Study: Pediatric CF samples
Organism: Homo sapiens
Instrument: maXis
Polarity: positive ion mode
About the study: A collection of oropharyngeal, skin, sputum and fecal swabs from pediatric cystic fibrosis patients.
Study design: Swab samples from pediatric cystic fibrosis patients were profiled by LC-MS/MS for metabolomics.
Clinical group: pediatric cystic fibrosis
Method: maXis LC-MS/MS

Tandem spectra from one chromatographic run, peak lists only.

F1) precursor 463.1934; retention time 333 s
105.025 : 37, 149.059 : 26, 151.034 : 28, 151.108 : 31, 157.085 : 32, 161.010 : 32, 167.105 : 28, 172.107 : 41, 174.965 : 26, 175.069 : 22, 179.029 : 32, 179.059 : 32, 180.069 : 38, 217.059 : 33, 231.025 : 35, 231.119 : 36, 233.072 : 45, 253.079 : 25, 271.113 : 30, 303.992 : 30, 313.166 : 23, 321.218 : 35, 329.229 : 28, 337.094 : 30, 341.156 : 26, 344.199 : 24, 347.103 : 125, 348.118 : 63, 383.180 : 24, 390.986 : 27, 394.069 : 35, 415.187 : 27, 444.089 : 26, 445.110 : 31, 461.256 : 29, 463.193 : 999

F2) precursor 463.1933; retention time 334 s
95.085 : 26, 163.070 : 22, 178.091 : 19, 190.844 : 19, 199.063 : 20, 203.178 : 22, 216.073 : 19, 222.077 : 19, 223.094 : 24, 227.128 : 22, 228.958 : 22, 229.054 : 24, 233.076 : 52, 239.068 : 22, 239.122 : 24, 244.083 : 27, 245.027 : 25, 253.115 : 20, 259.051 : 23, 259.083 : 22, 259.129 : 19, 261.101 : 31, 277.195 : 22, 284.016 : 31, 310.176 : 24, 311.087 : 22, 327.180 : 22, 334.140 : 20, 347.107 : 220, 348.114 : 43, 358.242 : 24, 385.960 : 21, 403.250 : 21, 461.277 : 60, 461.685 : 23, 463.193 : 999

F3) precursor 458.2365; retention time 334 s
105.028 : 183, 113.071 : 80, 115.034 : 81, 128.116 : 71, 132.072 : 66, 139.034 : 96, 143.103 : 90, 149.056 : 999, 149.152 : 64, 150.065 : 170, 151.059 : 79, 159.060 : 81, 160.973 : 69, 164.081 : 94, 173.078 : 107, 187.111 : 80, 204.155 : 66, 211.166 : 72, 233.076 : 223, 233.126 : 69, 239.054 : 66, 261.149 : 64, 270.039 : 67, 291.066 : 64, 298.103 : 74, 310.155 : 78, 331.208 : 127, 335.146 : 64, 347.147 : 69, 349.101 : 73, 364.989 : 67, 371.200 : 89, 402.975 : 68, 423.117 : 66, 428.072 : 65, 455.157 : 83

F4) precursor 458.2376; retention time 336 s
105.030 : 118, 109.028 : 61, 125.093 : 76, 149.057 : 999, 150.061 : 196, 155.068 : 81, 159.061 : 105, 160.987 : 106, 163.069 : 80, 195.030 : 65, 195.062 : 63, 201.111 : 63, 211.098 : 94, 215.015 : 68, 217.075 : 72, 221.114 : 67, 221.144 : 73, 223.147 : 64, 232.018 : 68, 237.017 : 63, 237.096 : 60, 241.072 : 87, 261.122 : 72, 275.114 : 60, 277.175 : 95, 285.186 : 64, 289.055 : 74, 294.017 : 71, 296.218 : 105, 319.113 : 90, 321.091 : 60, 327.067 : 64, 365.240 : 79, 373.232 : 66, 417.088 : 98, 422.277 : 76

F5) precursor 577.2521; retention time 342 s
201.038 : 70, 219.051 : 235, 225.069 : 40, 233.074 : 77, 237.060 : 328, 261.105 : 532, 262.112 : 125, 265.171 : 43, 269.133 : 66, 275.035 : 40, 275.114 : 55, 285.098 : 159, 303.107 : 180, 321.121 : 504, 322.127 : 83, 329.175 : 52, 331.189 : 70, 333.158 : 43, 333.198 : 43, 335.083 : 50, 337.103 : 999, 338.104 : 164, 339.108 : 102, 339.127 : 95, 349.112 : 63, 365.136 : 444, 366.140 : 54, 429.178 : 76, 457.171 : 108, 475.171 : 45, 531.247 : 52, 575.344 : 44

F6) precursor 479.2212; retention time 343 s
86.054 : 61, 98.972 : 69, 107.139 : 60, 127.108 : 53, 165.099 : 49, 173.096 : 49, 193.121 : 68, 193.164 : 59, 200.093 : 51, 203.075 : 50, 215.173 : 49, 219.033 : 63, 233.075 : 999, 233.118 : 48, 234.076 : 150, 238.017 : 65, 239.074 : 46, 241.137 : 50, 257.111 : 48, 267.155 : 85, 267.183 : 55, 269.096 : 61, 269.131 : 265, 270.134 : 73, 290.096 : 61, 301.188 : 76, 318.941 : 46, 331.957 : 63, 356.078 : 53, 374.223 : 50, 375.174 : 69, 421.179 : 47, 427.308 : 54, 433.295 : 54, 435.199 : 48, 477.285 : 58

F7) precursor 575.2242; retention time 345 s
227.122 : 47, 261.107 : 415, 262.112 : 70, 337.102 : 999, 338.109 : 89, 339.111 : 43, 365.134 : 470, 366.137 : 113

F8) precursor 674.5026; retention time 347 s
105.028 : 78, 109.100 : 116, 115.077 : 74, 117.085 : 226, 133.082 : 165, 149.057 : 237, 154.084 : 68, 163.072 : 292, 164.076 : 110, 169.098 : 81, 171.119 : 76, 175.131 : 169, 179.081 : 69, 233.177 : 123, 239.149 : 108, 253.155 : 72, 261.109 : 85, 272.179 : 77, 291.218 : 77, 316.148 : 84, 333.200 : 88, 337.102 : 394, 343.149 : 70, 357.299 : 83, 359.143 : 149, 360.173 : 85, 361.232 : 105, 363.211 : 126, 365.094 : 78, 365.133 : 999, 383.172 : 66, 413.142 : 155, 557.359 : 65, 569.264 : 105, 595.457 : 73, 674.512 : 72

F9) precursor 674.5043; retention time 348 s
105.029 : 111, 115.074 : 71, 117.088 : 332, 133.082 : 103, 135.094 : 58, 149.054 : 250, 155.081 : 92, 163.072 : 524, 164.074 : 110, 169.098 : 65, 175.090 : 69, 175.130 : 283, 175.193 : 64, 179.103 : 56, 183.116 : 58, 195.119 : 64, 204.144 : 63, 211.163 : 65, 219.077 : 65, 225.153 : 60, 233.162 : 65, 233.185 : 73, 259.119 : 68, 269.140 : 63, 291.095 : 71, 337.100 : 283, 338.105 : 114, 343.155 : 114, 359.144 : 231, 361.196 : 128, 365.133 : 999, 366.129 : 105, 461.271 : 67, 491.298 : 65, 657.480 : 68, 670.887 : 61

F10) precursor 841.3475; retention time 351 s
115.995 : 29, 155.076 : 35, 169.088 : 41, 185.091 : 31, 185.133 : 44, 222.142 : 53, 231.099 : 31, 247.129 : 31, 249.129 : 37, 276.134 : 35, 280.175 : 76, 293.212 : 31, 295.174 : 42, 337.100 : 31, 339.186 : 61, 340.202 : 35, 368.170 : 30, 377.239 : 35, 383.209 : 32, 405.237 : 50, 459.287 : 35, 505.285 : 30, 547.305 : 40, 586.995 : 34, 604.878 : 39, 610.150 : 38, 613.339 : 41, 661.282 : 51, 678.159 : 34, 681.354 : 31, 711.028 : 30, 721.292 : 53, 781.334 : 186, 782.327 : 118, 783.349 : 50, 841.344 : 999

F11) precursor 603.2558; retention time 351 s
189.112 : 42, 261.106 : 169, 291.193 : 110, 335.084 : 88, 337.103 : 225, 365.133 : 999, 366.137 : 262, 367.141 : 43

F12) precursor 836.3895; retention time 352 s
83.050 : 77, 93.065 : 114, 155.079 : 92, 199.108 : 76, 203.101 : 75, 209.128 : 73, 221.134 : 182, 226.129 : 88, 237.161 : 93, 258.196 : 83, 259.129 : 101, 261.159 : 128, 279.174 : 365, 280.178 : 206, 284.863 : 76, 297.189 : 149, 335.181 : 87, 339.194 : 999, 340.200 : 263, 341.196 : 120, 399.215 : 592, 400.216 : 83, 402.236 : 139, 457.275 : 78, 459.231 : 308, 465.935 : 90, 519.265 : 73, 579.286 : 146, 580.279 : 83, 639.300 : 142, 640.315 : 98, 699.323 : 129, 721.301 : 158, 759.356 : 84, 781.309 : 100, 836.396 : 104

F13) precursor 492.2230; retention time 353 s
79.048 : 47, 105.031 : 131, 111.077 : 50, 120.026 : 75, 132.061 : 61, 134.103 : 67, 135.077 : 50, 139.037 : 81, 149.056 : 999, 150.060 : 101, 157.098 : 47, 163.069 : 68, 169.025 : 63, 172.120 : 64, 189.050 : 56, 197.007 : 49, 198.967 : 77, 219.104 : 57, 229.199 : 47, 231.132 : 67, 237.105 : 57, 239.153 : 57, 245.063 : 55, 249.146 : 68, 253.170 : 64, 263.089 : 62, 271.207 : 72, 310.141 : 57, 321.170 : 58, 324.151 : 65, 327.184 : 46, 330.924 : 63, 337.220 : 47, 376.208 : 46, 393.054 : 48, 490.346 : 52

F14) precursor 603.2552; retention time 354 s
133.081 : 57, 169.086 : 43, 181.107 : 41, 261.110 : 300, 291.182 : 75, 292.194 : 50, 337.101 : 170, 338.104 : 48, 346.125 : 42, 365.135 : 999, 366.140 : 256, 367.138 : 52, 377.123 : 59

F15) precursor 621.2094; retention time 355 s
307.093 : 999, 308.097 : 158, 337.105 : 214, 338.106 : 42

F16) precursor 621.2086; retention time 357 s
307.091 : 999, 307.140 : 52, 307.221 : 173, 308.092 : 180, 337.100 : 341, 338.106 : 52, 381.129 : 53

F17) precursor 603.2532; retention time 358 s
261.105 : 187, 316.283 : 41, 317.207 : 45, 337.105 : 98, 365.134 : 999, 366.136 : 236, 367.142 : 85

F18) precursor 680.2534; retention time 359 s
337.102 : 695, 338.105 : 179, 365.134 : 999, 366.138 : 175

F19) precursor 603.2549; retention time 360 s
125.089 : 46, 165.087 : 42, 227.136 : 56, 261.106 : 404, 337.104 : 133, 365.134 : 999, 366.139 : 117, 397.218 : 51, 601.373 : 57

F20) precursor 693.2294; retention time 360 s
105.030 : 70, 123.038 : 81, 126.000 : 68, 132.988 : 71, 149.129 : 92, 184.070 : 120, 196.122 : 76, 201.058 : 94, 207.114 : 69, 223.085 : 113, 272.114 : 68, 277.159 : 89, 327.137 : 85, 333.043 : 70, 334.180 : 69, 335.227 : 68, 337.104 : 999, 338.115 : 188, 339.107 : 107, 351.171 : 86, 365.098 : 112, 365.132 : 140, 366.136 : 82, 369.095 : 68, 369.144 : 90, 377.224 : 119, 379.109 : 557, 379.205 : 85, 380.119 : 175, 381.135 : 330, 389.172 : 72, 443.116 : 73, 475.218 : 78, 477.026 : 89, 482.216 : 97, 619.342 : 78

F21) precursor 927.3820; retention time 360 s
95.045 : 38, 119.090 : 37, 150.099 : 42, 157.095 : 57, 197.110 : 35, 248.129 : 35, 273.071 : 41, 323.177 : 39, 327.181 : 37, 337.107 : 60, 365.132 : 66, 411.228 : 57, 425.237 : 35, 497.185 : 48, 509.029 : 58, 522.256 : 46, 523.115 : 39, 579.779 : 38, 585.233 : 35, 631.372 : 37, 659.647 : 38, 717.189 : 35, 724.889 : 35, 725.331 : 44, 726.336 : 41, 797.451 : 37, 807.343 : 72, 820.501 : 35, 829.406 : 38, 867.085 : 35, 867.347 : 150, 868.358 : 62, 923.007 : 218, 924.028 : 71, 925.018 : 54, 927.380 : 999

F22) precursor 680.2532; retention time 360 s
337.102 : 834, 338.106 : 122, 365.134 : 999, 366.137 : 250

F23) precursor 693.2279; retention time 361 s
337.101 : 999, 338.106 : 171, 339.108 : 64, 365.133 : 108, 379.113 : 186, 380.119 : 68, 381.129 : 87

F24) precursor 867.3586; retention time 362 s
123.076 : 80, 125.089 : 47, 131.080 : 56, 143.085 : 48, 173.122 : 44, 207.136 : 39, 217.051 : 68, 235.135 : 43, 253.138 : 39, 261.102 : 107, 331.229 : 50, 365.201 : 50, 383.182 : 42, 403.240 : 49, 425.229 : 71, 426.230 : 74, 431.241 : 57, 453.157 : 40, 453.188 : 70, 480.019 : 48, 487.501 : 45, 489.304 : 40, 490.759 : 42, 515.110 : 42, 527.012 : 38, 543.145 : 44, 550.838 : 45, 577.698 : 48, 644.244 : 44, 655.382 : 41, 687.302 : 52, 748.324 : 75, 807.338 : 129, 808.347 : 55, 831.537 : 51, 867.359 : 999

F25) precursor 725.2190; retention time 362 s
127.070 : 67, 149.053 : 192, 155.079 : 58, 217.045 : 999, 218.049 : 98, 253.145 : 54, 271.079 : 53, 279.045 : 52, 290.114 : 61, 300.119 : 52, 323.261 : 66, 329.133 : 63, 337.101 : 112, 365.129 : 448, 366.106 : 77, 366.139 : 123, 367.140 : 103, 369.097 : 433, 370.093 : 112, 379.112 : 697, 380.112 : 120, 381.127 : 192, 381.186 : 104, 389.224 : 74, 447.160 : 66, 453.889 : 59, 469.205 : 53, 471.548 : 69, 489.202 : 57, 507.173 : 71, 513.871 : 53, 526.385 : 67, 586.896 : 61, 698.277 : 65, 705.396 : 64, 723.475 : 95

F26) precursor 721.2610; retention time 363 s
150.133 : 85, 163.071 : 68, 175.117 : 83, 217.046 : 677, 225.105 : 73, 227.130 : 66, 230.129 : 67, 235.095 : 74, 306.845 : 95, 316.113 : 88, 325.195 : 114, 345.177 : 81, 365.101 : 607, 365.134 : 999, 366.066 : 82, 366.101 : 101, 366.139 : 274, 369.089 : 180, 373.058 : 81, 377.214 : 82, 379.115 : 186, 381.110 : 132, 383.217 : 73, 393.056 : 178, 395.159 : 73, 407.110 : 65, 409.174 : 65, 437.197 : 156, 461.122 : 78, 473.195 : 67, 491.253 : 67, 491.293 : 76, 538.682 : 70, 592.214 : 97, 609.147 : 80, 718.387 : 82

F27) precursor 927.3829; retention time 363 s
143.079 : 9, 149.090 : 10, 167.082 : 10, 233.134 : 12, 273.158 : 10, 281.185 : 12, 305.186 : 11, 319.189 : 10, 337.106 : 11, 353.284 : 10, 361.246 : 11, 365.128 : 11, 365.210 : 14, 366.211 : 22, 389.198 : 10, 425.236 : 10, 426.237 : 9, 427.231 : 17, 437.197 : 15, 438.190 : 16, 468.909 : 9, 485.252 : 9, 486.248 : 28, 528.828 : 13, 659.389 : 10, 687.311 : 9, 786.360 : 11, 807.344 : 17, 809.344 : 11, 845.580 : 9, 867.357 : 103, 868.358 : 39, 869.370 : 29, 923.012 : 56, 924.005 : 16, 927.382 : 999

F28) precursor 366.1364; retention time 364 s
83.044 : 43, 105.029 : 999, 113.056 : 44, 134.981 : 59, 149.056 : 859, 150.060 : 133, 154.083 : 51, 181.045 : 184, 191.178 : 41, 215.021 : 61, 229.108 : 50, 236.134 : 41, 274.981 : 43, 305.191 : 41

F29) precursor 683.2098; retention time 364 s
217.043 : 223, 337.102 : 999, 337.234 : 111, 338.105 : 371, 339.106 : 58, 365.134 : 508, 366.137 : 567, 367.137 : 99, 369.091 : 133, 437.194 : 226, 438.200 : 78, 445.230 : 50

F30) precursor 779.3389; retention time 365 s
280.124 : 40, 365.132 : 108, 437.192 : 999, 438.189 : 239, 439.152 : 49, 439.203 : 48

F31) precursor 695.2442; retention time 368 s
337.103 : 250, 338.105 : 47, 365.139 : 47, 381.129 : 999, 382.131 : 238

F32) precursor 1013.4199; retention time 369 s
123.083 : 22, 135.074 : 20, 154.115 : 19, 190.162 : 23, 195.135 : 19, 221.179 : 24, 311.124 : 20, 333.212 : 38, 337.104 : 22, 337.190 : 19, 349.210 : 21, 365.133 : 24, 389.204 : 24, 391.225 : 62, 392.235 : 40, 406.802 : 19, 411.231 : 21, 439.249 : 23, 451.230 : 31, 511.287 : 34, 513.263 : 24, 572.288 : 41, 582.138 : 23, 598.298 : 19, 631.303 : 33, 650.314 : 19, 692.387 : 21, 735.220 : 19, 765.308 : 19, 813.377 : 26, 893.367 : 38, 932.412 : 22, 953.388 : 92, 954.402 : 30, 1009.441 : 23, 1013.420 : 999

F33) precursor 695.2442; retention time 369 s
337.102 : 277, 381.130 : 999, 382.133 : 266

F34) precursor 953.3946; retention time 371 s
125.091 : 40, 145.094 : 51, 149.087 : 41, 167.102 : 39, 175.109 : 50, 187.146 : 52, 271.142 : 38, 291.164 : 39, 299.184 : 54, 311.118 : 54, 313.124 : 53, 318.296 : 44, 321.102 : 38, 334.191 : 42, 336.259 : 42, 337.103 : 80, 368.207 : 39, 381.136 : 47, 391.233 : 57, 424.288 : 39, 435.273 : 56, 452.249 : 46, 490.360 : 49, 531.040 : 42, 561.343 : 38, 636.264 : 44, 685.164 : 39, 685.969 : 40, 695.994 : 45, 701.433 : 41, 893.354 : 67, 893.386 : 69, 894.368 : 39, 896.498 : 45, 951.440 : 51, 953.395 : 999

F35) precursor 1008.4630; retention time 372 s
95.044 : 163, 199.108 : 83, 251.136 : 98, 273.162 : 112, 295.168 : 90, 313.203 : 95, 331.205 : 377, 332.204 : 146, 337.102 : 119, 350.217 : 92, 391.224 : 414, 392.229 : 284, 409.230 : 168, 410.235 : 87, 451.244 : 999, 452.247 : 306, 511.265 : 835, 512.267 : 427, 513.273 : 96, 571.290 : 699, 572.284 : 253, 573.292 : 163, 631.306 : 520, 632.316 : 207, 691.342 : 299, 692.334 : 94, 751.348 : 228, 752.368 : 137, 811.373 : 248, 812.378 : 247, 871.390 : 588, 872.397 : 259, 931.422 : 202, 932.422 : 164, 953.401 : 132, 1008.466 : 360

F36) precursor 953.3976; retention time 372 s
177.098 : 54, 181.100 : 52, 219.142 : 55, 233.073 : 57, 245.128 : 53, 313.135 : 57, 318.299 : 72, 324.152 : 47, 335.221 : 54, 338.101 : 46, 362.199 : 48, 381.123 : 105, 382.212 : 59, 425.707 : 55, 427.202 : 53, 451.242 : 70, 452.230 : 47, 467.219 : 47, 473.140 : 48, 479.192 : 54, 507.260 : 51, 511.262 : 99, 512.283 : 51, 539.193 : 45, 545.301 : 58, 571.267 : 53, 618.981 : 45, 633.293 : 56, 635.313 : 57, 652.000 : 76, 856.374 : 51, 856.418 : 46, 893.397 : 60, 894.378 : 93, 895.360 : 49, 953.407 : 999

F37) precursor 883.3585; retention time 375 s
131.079 : 103, 133.058 : 79, 159.103 : 71, 167.095 : 89, 234.132 : 72, 235.145 : 60, 263.221 : 83, 293.175 : 74, 303.188 : 60, 309.109 : 65, 318.313 : 73, 338.186 : 80, 371.162 : 67, 383.241 : 66, 398.239 : 80, 414.853 : 78, 427.245 : 67, 431.251 : 59, 437.278 : 68, 494.127 : 69, 539.314 : 68, 545.335 : 83, 560.065 : 64, 584.821 : 61, 599.245 : 114, 603.206 : 70, 614.283 : 90, 664.257 : 60, 709.888 : 77, 716.218 : 60, 717.207 : 66, 754.320 : 60, 824.342 : 116, 828.500 : 62, 860.853 : 66, 883.354 : 999

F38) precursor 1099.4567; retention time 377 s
95.082 : 28, 143.076 : 32, 237.164 : 33, 266.151 : 27, 275.082 : 29, 282.145 : 27, 289.175 : 43, 293.104 : 30, 329.154 : 28, 337.097 : 86, 338.105 : 52, 353.208 : 31, 379.134 : 27, 417.236 : 45, 419.260 : 32, 425.156 : 32, 537.296 : 35, 538.284 : 38, 597.329 : 28, 598.299 : 64, 599.308 : 33, 626.515 : 28, 657.280 : 31, 658.321 : 52, 670.934 : 27, 675.404 : 28, 682.354 : 28, 718.348 : 46, 724.940 : 55, 731.233 : 27, 788.994 : 27, 875.365 : 29, 898.415 : 37, 1039.459 : 75, 1040.451 : 29, 1099.456 : 999

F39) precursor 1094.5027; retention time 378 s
95.047 : 176, 191.087 : 173, 337.105 : 593, 339.210 : 245, 365.138 : 187, 375.249 : 212, 399.241 : 242, 417.241 : 228, 418.249 : 182, 477.258 : 625, 478.262 : 221, 537.281 : 999, 538.283 : 235, 560.710 : 176, 597.308 : 852, 598.310 : 158, 618.603 : 159, 657.326 : 567, 658.323 : 416, 659.323 : 225, 717.346 : 380, 718.357 : 171, 727.066 : 194, 777.359 : 295, 777.401 : 228, 778.355 : 206, 780.753 : 245, 837.396 : 447, 897.417 : 236, 898.403 : 190, 939.736 : 230, 957.416 : 420, 958.427 : 271, 1019.456 : 202, 1039.454 : 168, 1094.516 : 492

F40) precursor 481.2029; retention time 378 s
95.052 : 71, 97.053 : 77, 105.029 : 513, 105.066 : 120, 106.037 : 97, 107.089 : 84, 109.098 : 90, 117.066 : 67, 147.115 : 79, 149.057 : 999, 153.085 : 66, 160.987 : 93, 167.035 : 70, 186.035 : 61, 197.071 : 73, 204.074 : 98, 217.051 : 63, 245.133 : 72, 252.029 : 75, 277.215 : 66, 305.231 : 64, 307.238 : 75, 326.106 : 337, 329.082 : 116, 329.122 : 66, 330.083 : 70, 334.085 : 128, 355.102 : 285, 356.100 : 101, 409.056 : 69, 423.181 : 67, 459.127 : 611, 459.300 : 61, 460.134 : 164, 461.116 : 195, 478.222 : 63
